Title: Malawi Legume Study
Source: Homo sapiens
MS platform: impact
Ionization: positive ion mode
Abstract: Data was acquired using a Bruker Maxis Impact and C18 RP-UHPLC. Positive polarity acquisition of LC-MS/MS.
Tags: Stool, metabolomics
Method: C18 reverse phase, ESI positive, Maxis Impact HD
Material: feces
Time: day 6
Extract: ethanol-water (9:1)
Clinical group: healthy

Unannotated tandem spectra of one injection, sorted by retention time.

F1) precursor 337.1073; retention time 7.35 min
- 174.993 : 0.04
- 201.172 : 0.05
- 229.043 : 0.05
- 230.121 : 0.03
- 291.150 : 0.05
- 303.313 : 0.06
- 335.255 : 0.06
- 337.107 : 1.00

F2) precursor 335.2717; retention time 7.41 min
- 82.029 : 0.10
- 131.005 : 0.10
- 151.098 : 0.14
- 186.133 : 0.10
- 186.961 : 0.11
- 187.144 : 0.16
- 195.130 : 0.12
- 223.103 : 0.11
- 317.300 : 0.12
- 335.275 : 1.00

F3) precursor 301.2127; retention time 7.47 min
- 84.094 : 0.02
- 97.070 : 0.02
- 257.248 : 0.08
- 258.255 : 0.26
- 259.254 : 0.05
- 264.892 : 0.02
- 276.264 : 0.08
- 277.270 : 0.02
- 299.135 : 0.02
- 301.213 : 1.00

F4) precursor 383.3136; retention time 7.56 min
- 145.104 : 0.09
- 184.989 : 0.10
- 284.906 : 0.11
- 338.343 : 0.24
- 373.059 : 0.11
- 381.132 : 0.13
- 381.194 : 0.10
- 381.272 : 0.14
- 381.308 : 0.32
- 383.313 : 1.00

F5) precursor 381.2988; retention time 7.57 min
- 187.016 : 0.08
- 189.013 : 0.16
- 197.014 : 0.13
- 197.080 : 0.09
- 282.290 : 0.08
- 334.966 : 0.09
- 338.346 : 0.13
- 341.183 : 0.08
- 357.191 : 0.15
- 381.300 : 1.00

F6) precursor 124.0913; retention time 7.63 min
- 83.068 : 0.05
- 124.090 : 1.00

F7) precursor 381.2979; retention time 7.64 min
- 125.004 : 0.04
- 178.987 : 0.02
- 184.076 : 0.14
- 206.129 : 0.02
- 264.271 : 0.05
- 277.996 : 0.03
- 338.343 : 0.07
- 339.350 : 0.02
- 357.197 : 0.03
- 381.298 : 1.00

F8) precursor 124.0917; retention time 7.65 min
- 116.973 : 0.06
- 124.091 : 1.00

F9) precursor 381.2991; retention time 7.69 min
- 81.077 : 0.03
- 95.089 : 0.05
- 109.107 : 0.13
- 127.115 : 0.10
- 184.076 : 0.08
- 189.005 : 0.03
- 264.271 : 0.03
- 365.331 : 0.03
- 378.797 : 0.04
- 381.296 : 1.00

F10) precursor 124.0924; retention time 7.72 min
- 83.067 : 0.08
- 116.975 : 0.05
- 124.091 : 1.00

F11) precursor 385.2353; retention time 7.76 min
- 109.104 : 0.08
- 111.114 : 0.08
- 238.127 : 0.12
- 295.895 : 0.08
- 309.252 : 0.14
- 321.319 : 0.10
- 324.126 : 0.10
- 340.350 : 0.09
- 383.262 : 0.08
- 385.236 : 1.00

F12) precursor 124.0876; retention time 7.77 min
- 100.946 : 0.07
- 107.064 : 0.04
- 124.091 : 1.00

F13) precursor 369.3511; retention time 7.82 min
- 81.078 : 0.17
- 95.091 : 0.24
- 133.105 : 0.24
- 135.120 : 0.25
- 147.118 : 0.39
- 161.135 : 0.38
- 175.149 : 0.14
- 259.247 : 0.18
- 367.347 : 0.14
- 369.356 : 1.00

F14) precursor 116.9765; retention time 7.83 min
- 74.942 : 0.18
- 92.951 : 0.24
- 116.977 : 1.00

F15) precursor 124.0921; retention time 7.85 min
- 115.967 : 0.02
- 124.091 : 1.00

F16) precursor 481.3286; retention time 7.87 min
- 165.095 : 0.09
- 207.144 : 0.09
- 265.261 : 0.08
- 339.231 : 1.00
- 340.204 : 0.10
- 340.235 : 0.20
- 353.091 : 0.08
- 478.393 : 0.08
- 479.261 : 0.08
- 481.329 : 0.53

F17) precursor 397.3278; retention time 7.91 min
- 149.060 : 0.08
- 184.071 : 0.09
- 188.108 : 0.11
- 230.875 : 0.09
- 264.708 : 0.10
- 275.288 : 0.12
- 333.172 : 0.08
- 371.190 : 0.09
- 395.295 : 0.10
- 397.326 : 1.00

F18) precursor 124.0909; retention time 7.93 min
- 83.065 : 0.03
- 124.091 : 1.00

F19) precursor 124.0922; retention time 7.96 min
- 82.072 : 0.04
- 83.069 : 0.05
- 124.091 : 1.00

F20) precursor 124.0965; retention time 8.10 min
- 83.066 : 0.65
- 116.972 : 1.00

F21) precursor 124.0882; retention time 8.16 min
- 107.068 : 0.03
- 116.976 : 0.12
- 124.092 : 1.00

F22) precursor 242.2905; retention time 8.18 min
- 85.107 : 0.07
- 180.963 : 0.05
- 242.289 : 1.00

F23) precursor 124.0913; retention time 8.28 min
- 83.062 : 0.04
- 84.062 : 0.03
- 108.051 : 0.02
- 116.975 : 0.02
- 124.091 : 1.00

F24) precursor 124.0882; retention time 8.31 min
- 83.062 : 0.02
- 116.974 : 0.02
- 124.090 : 1.00

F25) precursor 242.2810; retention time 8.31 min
- 99.085 : 0.79
- 147.093 : 0.67
- 178.962 : 0.85
- 181.164 : 0.67
- 184.888 : 1.00
- 196.105 : 0.64
- 201.116 : 0.58
- 228.894 : 0.58

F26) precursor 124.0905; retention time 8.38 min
- 79.043 : 0.01
- 83.066 : 0.02
- 97.080 : 0.01
- 116.975 : 0.01
- 117.972 : 0.01
- 124.091 : 1.00

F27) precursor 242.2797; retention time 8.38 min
- 131.053 : 0.59
- 176.127 : 0.93
- 185.890 : 0.78
- 200.099 : 0.74
- 215.094 : 1.00

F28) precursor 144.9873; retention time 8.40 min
- 117.975 : 0.06
- 121.969 : 1.00
- 123.970 : 0.04
- 131.945 : 0.06
- 131.966 : 0.24
- 144.986 : 0.20

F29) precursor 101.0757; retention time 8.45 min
- 83.088 : 0.07
- 98.011 : 0.10
- 98.514 : 0.05
- 101.076 : 1.00

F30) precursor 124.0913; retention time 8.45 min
- 83.065 : 0.02
- 124.091 : 1.00

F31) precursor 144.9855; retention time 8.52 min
- 98.066 : 0.04
- 121.969 : 1.00
- 123.019 : 0.04
- 123.970 : 0.07
- 131.965 : 0.17
- 144.982 : 0.21

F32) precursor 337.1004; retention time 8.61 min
- 197.144 : 0.09
- 254.125 : 0.07
- 318.899 : 0.07
- 335.296 : 0.07
- 335.352 : 0.05
- 337.103 : 1.00

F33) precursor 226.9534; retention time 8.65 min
- 82.947 : 0.06
- 90.982 : 1.00
- 158.969 : 0.34
- 161.969 : 0.06
- 162.976 : 0.06
- 179.987 : 0.10
- 184.896 : 0.06
- 184.976 : 0.07

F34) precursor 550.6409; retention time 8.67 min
- 140.063 : 0.88
- 147.112 : 0.91
- 190.902 : 0.82
- 298.352 : 0.88
- 313.983 : 0.85
- 384.737 : 0.97
- 393.955 : 0.79
- 483.529 : 0.82
- 534.523 : 1.00
- 548.675 : 0.97

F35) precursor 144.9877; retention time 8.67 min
- 116.976 : 0.05
- 121.969 : 1.00
- 122.975 : 0.05
- 123.967 : 0.05
- 131.966 : 0.12
- 144.986 : 0.21

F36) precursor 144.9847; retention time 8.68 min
- 121.970 : 1.00
- 123.967 : 0.06
- 131.964 : 0.13
- 144.987 : 0.19

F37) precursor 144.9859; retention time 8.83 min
- 121.970 : 1.00
- 123.970 : 0.09
- 131.965 : 0.12
- 144.987 : 0.34

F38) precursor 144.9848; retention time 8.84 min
- 121.970 : 1.00
- 131.965 : 0.13
- 144.985 : 0.18

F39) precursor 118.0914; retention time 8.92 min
- 76.941 : 0.11
- 93.947 : 0.04
- 94.947 : 0.06
- 118.090 : 1.00

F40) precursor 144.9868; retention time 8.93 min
- 121.970 : 1.00
- 123.971 : 0.09
- 131.965 : 0.21
- 144.985 : 0.23

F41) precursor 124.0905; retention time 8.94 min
- 115.966 : 0.02
- 116.977 : 0.01
- 117.979 : 0.01
- 124.091 : 1.00

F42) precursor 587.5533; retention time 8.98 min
- 82.949 : 0.01
- 117.106 : 0.01
- 248.863 : 0.02
- 352.801 : 0.02
- 427.477 : 0.01
- 452.847 : 0.01
- 477.900 : 0.01
- 585.436 : 0.02
- 585.485 : 0.10
- 587.549 : 1.00

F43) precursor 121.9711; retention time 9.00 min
- 120.967 : 0.06
- 121.043 : 0.07
- 121.970 : 1.00
- 122.069 : 0.12
- 122.099 : 0.29

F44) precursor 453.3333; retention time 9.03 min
- 82.951 : 0.06
- 177.116 : 0.06
- 187.042 : 0.57
- 188.042 : 0.14
- 218.922 : 0.07
- 284.813 : 0.06
- 408.933 : 0.06
- 436.417 : 0.06
- 450.774 : 0.07
- 453.331 : 1.00

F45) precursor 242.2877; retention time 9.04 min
- 85.102 : 0.06
- 100.083 : 0.09
- 133.978 : 0.05
- 201.116 : 0.05
- 219.021 : 0.05
- 224.113 : 0.06
- 242.285 : 1.00

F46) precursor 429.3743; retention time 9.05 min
- 90.979 : 0.35
- 149.095 : 0.15
- 158.966 : 0.20
- 165.092 : 0.60
- 166.097 : 0.13
- 191.099 : 0.14
- 205.122 : 0.17
- 226.952 : 0.72
- 427.307 : 0.39
- 429.368 : 1.00

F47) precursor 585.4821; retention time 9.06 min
- 175.152 : 0.04
- 242.851 : 0.04
- 253.730 : 0.04
- 282.277 : 0.07
- 283.193 : 0.05
- 347.192 : 0.04
- 517.224 : 0.04
- 521.274 : 0.04
- 582.370 : 0.04
- 585.485 : 1.00

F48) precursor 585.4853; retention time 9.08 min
- 90.985 : 0.03
- 105.068 : 0.03
- 154.166 : 0.03
- 176.992 : 0.02
- 184.890 : 0.10
- 200.958 : 0.02
- 203.105 : 0.03
- 248.863 : 0.03
- 312.290 : 0.05
- 585.482 : 1.00

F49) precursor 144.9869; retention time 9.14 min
- 121.971 : 1.00
- 131.966 : 0.11
- 144.985 : 0.27

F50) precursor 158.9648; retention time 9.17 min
- 90.982 : 1.00
- 117.964 : 0.06

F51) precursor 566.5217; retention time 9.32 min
- 135.122 : 0.09
- 247.244 : 0.19
- 265.258 : 0.21
- 283.264 : 0.31
- 284.265 : 0.09
- 310.313 : 0.12
- 311.297 : 0.50
- 312.298 : 0.11
- 563.491 : 1.00
- 564.491 : 0.26

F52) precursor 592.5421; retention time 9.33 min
- 107.090 : 0.08
- 121.105 : 0.10
- 149.136 : 0.12
- 247.244 : 0.21
- 263.242 : 0.13
- 265.255 : 0.25
- 311.295 : 1.00
- 312.298 : 0.27
- 589.505 : 0.39
- 590.521 : 0.13

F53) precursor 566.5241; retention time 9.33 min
- 97.106 : 0.15
- 219.217 : 0.11
- 237.223 : 0.10
- 247.244 : 0.17
- 265.255 : 0.39
- 283.266 : 0.40
- 311.297 : 0.77
- 312.298 : 0.34
- 563.490 : 1.00
- 564.499 : 0.31

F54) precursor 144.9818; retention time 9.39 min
- 121.970 : 1.00
- 131.966 : 0.11
- 144.985 : 0.22

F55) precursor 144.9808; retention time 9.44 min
- 121.970 : 1.00
- 131.964 : 0.11

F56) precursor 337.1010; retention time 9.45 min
- 157.020 : 0.74
- 189.008 : 0.79
- 203.026 : 0.51
- 210.980 : 0.51
- 222.070 : 0.69
- 268.199 : 0.64
- 278.184 : 0.46
- 335.150 : 1.00
- 335.196 : 0.95
- 335.273 : 0.51

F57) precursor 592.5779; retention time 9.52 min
- 97.105 : 0.06
- 135.120 : 0.07
- 245.230 : 0.12
- 247.244 : 0.13
- 263.238 : 0.22
- 265.255 : 0.23
- 309.276 : 0.14
- 311.295 : 1.00
- 312.301 : 0.13
- 589.509 : 0.27

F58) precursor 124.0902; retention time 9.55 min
- 83.066 : 0.02
- 124.091 : 1.00

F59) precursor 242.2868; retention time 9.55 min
- 90.981 : 0.10
- 104.858 : 0.07
- 147.094 : 0.04
- 177.015 : 0.04
- 201.938 : 0.04
- 242.286 : 1.00

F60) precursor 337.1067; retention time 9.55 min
- 115.965 : 0.04
- 121.104 : 0.04
- 169.038 : 0.08
- 175.120 : 0.07
- 215.095 : 0.04
- 269.048 : 0.08
- 277.142 : 0.05
- 297.123 : 0.05
- 335.168 : 0.04
- 337.104 : 1.00

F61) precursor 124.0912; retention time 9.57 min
- 83.065 : 0.02
- 107.065 : 0.02
- 124.091 : 1.00

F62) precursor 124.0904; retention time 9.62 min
- 83.064 : 0.04
- 124.091 : 1.00

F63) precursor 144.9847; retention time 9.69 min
- 121.971 : 1.00
- 131.966 : 0.11
- 144.986 : 0.32

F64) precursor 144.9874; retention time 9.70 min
- 121.969 : 1.00
- 131.965 : 0.15
- 144.985 : 0.27

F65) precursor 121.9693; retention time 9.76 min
- 121.055 : 0.07
- 121.970 : 1.00
- 122.073 : 0.07
- 122.102 : 0.15

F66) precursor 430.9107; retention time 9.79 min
- 85.035 : 0.06
- 90.982 : 0.30
- 158.967 : 0.37
- 161.010 : 0.07
- 177.099 : 0.04
- 226.953 : 1.00
- 231.042 : 0.05
- 317.145 : 0.06
- 429.319 : 0.09
- 429.375 : 0.22

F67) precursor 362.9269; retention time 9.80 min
- 90.982 : 0.54
- 158.967 : 0.52
- 226.954 : 1.00
- 227.954 : 0.05

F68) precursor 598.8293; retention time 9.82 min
- 117.092 : 0.11
- 158.963 : 0.21
- 226.955 : 1.00
- 228.234 : 0.16
- 294.951 : 0.11
- 362.936 : 0.27
- 578.589 : 0.15
- 585.469 : 0.12
- 595.406 : 0.12
- 596.605 : 0.16

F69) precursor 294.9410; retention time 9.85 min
- 90.982 : 0.88
- 158.912 : 0.05
- 158.967 : 1.00
- 159.124 : 0.06
- 226.953 : 0.75
- 227.092 : 0.07
- 227.955 : 0.08
- 230.999 : 0.05
- 252.001 : 0.05

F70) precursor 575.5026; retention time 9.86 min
- 83.088 : 0.09
- 158.964 : 0.21
- 184.891 : 0.15
- 200.946 : 0.15
- 226.948 : 0.18
- 333.277 : 0.09
- 404.982 : 0.09
- 433.135 : 0.09
- 573.374 : 0.19
- 575.503 : 1.00

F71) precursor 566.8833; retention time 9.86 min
- 90.981 : 0.29
- 158.967 : 0.28
- 213.156 : 0.11
- 226.953 : 1.00
- 282.258 : 0.11
- 294.940 : 0.13
- 310.307 : 0.11
- 362.929 : 0.31
- 430.914 : 0.12
- 431.928 : 0.17

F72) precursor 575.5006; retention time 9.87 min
- 158.963 : 0.11
- 165.060 : 0.06
- 198.032 : 0.07
- 200.952 : 0.18
- 263.966 : 0.08
- 291.997 : 0.06
- 336.989 : 0.07
- 407.222 : 0.08
- 518.755 : 0.09
- 575.501 : 1.00

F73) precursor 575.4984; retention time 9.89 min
- 95.129 : 0.10
- 158.969 : 0.23
- 200.954 : 0.32
- 253.110 : 0.10
- 270.976 : 0.12
- 284.822 : 0.09
- 343.227 : 0.08
- 372.964 : 0.10
- 573.354 : 0.13
- 575.496 : 1.00

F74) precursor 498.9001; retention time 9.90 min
- 83.005 : 0.12
- 90.981 : 0.32
- 101.076 : 0.13
- 158.965 : 0.48
- 184.890 : 0.11
- 226.916 : 0.11
- 226.951 : 1.00
- 362.925 : 0.17
- 496.336 : 0.14
- 496.419 : 0.11

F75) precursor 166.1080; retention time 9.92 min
- 95.065 : 0.09
- 121.088 : 0.11
- 122.077 : 0.11
- 123.977 : 0.11
- 124.089 : 1.00
- 125.085 : 0.37
- 137.074 : 0.10
- 138.062 : 0.10
- 149.074 : 0.09
- 149.096 : 0.11

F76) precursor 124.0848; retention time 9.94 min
- 83.067 : 1.00
- 107.065 : 0.45
- 121.983 : 0.38
- 122.088 : 0.38

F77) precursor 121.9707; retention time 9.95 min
- 83.066 : 0.04
- 84.050 : 0.07
- 121.969 : 1.00

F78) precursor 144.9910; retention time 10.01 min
- 121.971 : 1.00
- 123.969 : 0.08
- 131.965 : 0.13

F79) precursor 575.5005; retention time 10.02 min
- 255.942 : 0.01
- 282.286 : 0.01
- 333.282 : 0.01
- 336.928 : 0.01
- 337.229 : 0.01
- 440.949 : 0.01
- 573.080 : 0.01
- 573.348 : 0.02
- 573.486 : 0.01
- 575.502 : 1.00

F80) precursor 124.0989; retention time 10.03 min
- 83.065 : 1.00
- 98.065 : 0.13
- 121.973 : 0.13

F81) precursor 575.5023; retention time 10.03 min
- 113.059 : 0.01
- 158.964 : 0.02
- 226.948 : 0.02
- 298.281 : 0.01
- 323.890 : 0.01
- 333.275 : 0.01
- 334.292 : 0.01
- 337.093 : 0.01
- 437.020 : 0.01
- 575.500 : 1.00

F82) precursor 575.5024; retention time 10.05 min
- 117.062 : 0.01
- 158.968 : 0.02
- 319.263 : 0.02
- 326.252 : 0.01
- 333.277 : 0.01
- 335.139 : 0.01
- 507.015 : 0.02
- 536.147 : 0.01
- 573.356 : 0.01
- 575.503 : 1.00

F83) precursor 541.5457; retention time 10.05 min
- 200.952 : 0.14
- 254.285 : 0.16
- 256.266 : 0.34
- 266.284 : 0.28
- 284.294 : 0.40
- 302.309 : 0.13
- 336.926 : 0.13
- 520.503 : 0.13
- 522.524 : 1.00
- 523.528 : 0.46

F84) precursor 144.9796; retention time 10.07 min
- 121.970 : 1.00
- 122.976 : 0.04
- 123.969 : 0.08
- 131.966 : 0.12

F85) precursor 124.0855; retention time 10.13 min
- 83.065 : 0.53
- 96.090 : 0.55
- 107.064 : 0.84
- 110.090 : 1.00
- 121.968 : 0.55

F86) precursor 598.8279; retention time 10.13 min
- 90.981 : 0.31
- 132.970 : 0.21
- 158.966 : 0.26
- 216.990 : 0.11
- 226.952 : 1.00
- 294.944 : 0.12
- 362.920 : 0.49
- 530.865 : 0.15
- 595.019 : 0.14
- 596.602 : 0.12

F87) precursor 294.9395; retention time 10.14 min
- 90.982 : 0.68
- 158.966 : 1.00
- 226.953 : 0.52

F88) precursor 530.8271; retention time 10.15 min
- 90.982 : 0.16
- 158.969 : 0.27
- 226.953 : 1.00

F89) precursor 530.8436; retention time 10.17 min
- 90.981 : 0.32
- 158.966 : 0.24
- 216.918 : 0.05
- 226.954 : 1.00
- 227.942 : 0.06
- 294.929 : 0.05
- 362.924 : 0.05
- 392.880 : 0.05
- 464.984 : 0.05
- 528.283 : 0.05

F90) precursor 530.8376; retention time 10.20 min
- 90.982 : 0.13
- 106.969 : 0.05
- 158.966 : 0.25
- 226.954 : 1.00
- 256.964 : 0.06
- 362.926 : 0.05
- 418.996 : 0.04

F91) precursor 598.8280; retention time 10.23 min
- 90.981 : 0.36
- 158.941 : 0.07
- 158.964 : 0.18
- 200.953 : 0.08
- 216.922 : 0.09
- 226.955 : 1.00
- 227.959 : 0.11
- 294.940 : 0.16
- 362.923 : 0.30
- 430.904 : 0.09

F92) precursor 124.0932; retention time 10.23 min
- 82.070 : 0.01
- 83.062 : 0.01
- 84.053 : 0.01
- 116.978 : 0.01
- 124.091 : 1.00

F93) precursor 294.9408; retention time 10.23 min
- 90.982 : 1.00
- 107.091 : 0.05
- 123.051 : 0.05
- 158.969 : 0.66
- 191.056 : 0.04
- 226.953 : 0.73

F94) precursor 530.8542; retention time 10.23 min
- 90.981 : 0.31
- 158.966 : 0.21
- 200.959 : 0.05
- 226.954 : 1.00
- 294.943 : 0.06
- 362.931 : 0.07
- 395.193 : 0.05
- 399.933 : 0.05
- 490.995 : 0.10
- 507.922 : 0.04

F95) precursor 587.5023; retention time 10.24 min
- 184.892 : 0.07
- 281.922 : 0.09
- 284.915 : 0.07
- 354.972 : 0.07
- 387.014 : 0.08
- 466.946 : 0.07
- 523.912 : 0.07
- 550.300 : 0.07
- 554.364 : 0.07
- 587.500 : 1.00

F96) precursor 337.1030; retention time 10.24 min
- 107.052 : 0.07
- 132.997 : 0.15
- 135.009 : 0.07
- 150.136 : 0.04
- 184.886 : 0.04
- 200.954 : 0.08
- 226.959 : 0.07
- 270.936 : 0.05
- 335.173 : 0.09
- 337.106 : 1.00

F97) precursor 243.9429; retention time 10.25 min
- 107.972 : 0.18
- 146.990 : 0.06
- 242.246 : 0.13
- 242.288 : 1.00

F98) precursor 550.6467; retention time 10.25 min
- 90.980 : 0.43
- 158.966 : 0.28
- 195.226 : 0.25
- 260.953 : 0.26
- 293.187 : 0.26
- 298.348 : 1.00
- 310.139 : 0.23
- 536.544 : 0.22
- 547.303 : 0.26
- 548.675 : 0.26

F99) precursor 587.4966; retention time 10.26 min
- 158.974 : 0.06
- 245.002 : 0.04
- 326.849 : 0.05
- 352.894 : 0.12
- 518.315 : 0.04
- 518.983 : 0.07
- 534.759 : 0.06
- 584.496 : 0.04
- 585.890 : 0.05
- 587.500 : 1.00

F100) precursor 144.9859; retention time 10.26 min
- 121.970 : 1.00
- 123.970 : 0.04
- 131.965 : 0.14
- 144.985 : 0.32

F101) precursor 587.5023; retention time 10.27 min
- 90.980 : 0.08
- 177.052 : 0.05
- 213.005 : 0.05
- 226.952 : 0.14
- 319.058 : 0.06
- 384.917 : 0.04
- 476.829 : 0.05
- 521.047 : 0.04
- 542.961 : 0.05
- 587.505 : 1.00

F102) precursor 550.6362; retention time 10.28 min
- 107.971 : 0.21
- 264.256 : 0.20
- 275.034 : 0.19
- 298.347 : 1.00
- 343.227 : 0.28
- 353.311 : 0.24
- 393.223 : 0.21
- 445.013 : 0.24
- 537.714 : 0.24
- 545.903 : 0.20

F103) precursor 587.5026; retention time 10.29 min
- 132.966 : 0.03
- 148.991 : 0.04
- 200.949 : 0.04
- 226.947 : 0.04
- 315.193 : 0.03
- 379.941 : 0.03
- 381.923 : 0.04
- 547.028 : 0.03
- 585.596 : 0.03
- 587.502 : 1.00

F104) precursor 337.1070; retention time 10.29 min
- 90.982 : 0.06
- 132.975 : 0.04
- 132.996 : 0.07
- 135.004 : 0.12
- 135.122 : 0.04
- 234.130 : 0.05
- 252.053 : 0.07
- 295.181 : 0.05
- 335.217 : 0.05
- 337.104 : 1.00

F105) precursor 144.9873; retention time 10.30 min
- 121.970 : 1.00
- 122.972 : 0.05
- 131.964 : 0.11
- 144.985 : 0.31

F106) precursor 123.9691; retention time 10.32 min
- 83.064 : 0.10
- 90.019 : 0.17
- 107.061 : 0.26
- 123.968 : 1.00

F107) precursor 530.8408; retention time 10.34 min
- 90.982 : 0.25
- 136.089 : 0.06
- 158.968 : 0.34
- 183.886 : 0.07
- 226.904 : 0.07
- 226.954 : 1.00
- 228.944 : 0.08
- 242.987 : 0.06
- 294.942 : 0.08
- 326.939 : 0.06

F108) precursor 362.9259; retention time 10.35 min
- 90.982 : 0.67
- 158.966 : 0.69
- 159.970 : 0.05
- 226.953 : 1.00

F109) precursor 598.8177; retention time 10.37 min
- 90.980 : 0.21
- 158.970 : 0.17
- 200.951 : 0.08
- 226.955 : 1.00
- 294.944 : 0.14
- 362.926 : 0.18
- 363.929 : 0.08
- 430.908 : 0.09
- 439.187 : 0.08
- 596.314 : 0.09

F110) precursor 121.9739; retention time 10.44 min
- 121.949 : 0.09
- 121.970 : 1.00
- 122.026 : 0.06
- 122.075 : 0.06

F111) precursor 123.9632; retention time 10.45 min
- 83.065 : 0.73
- 84.049 : 0.25
- 86.897 : 0.53
- 123.965 : 1.00

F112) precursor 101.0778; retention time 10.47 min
- 75.997 : 0.05
- 83.089 : 0.04
- 92.966 : 0.08
- 101.075 : 1.00

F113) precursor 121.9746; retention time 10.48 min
- 98.955 : 1.00
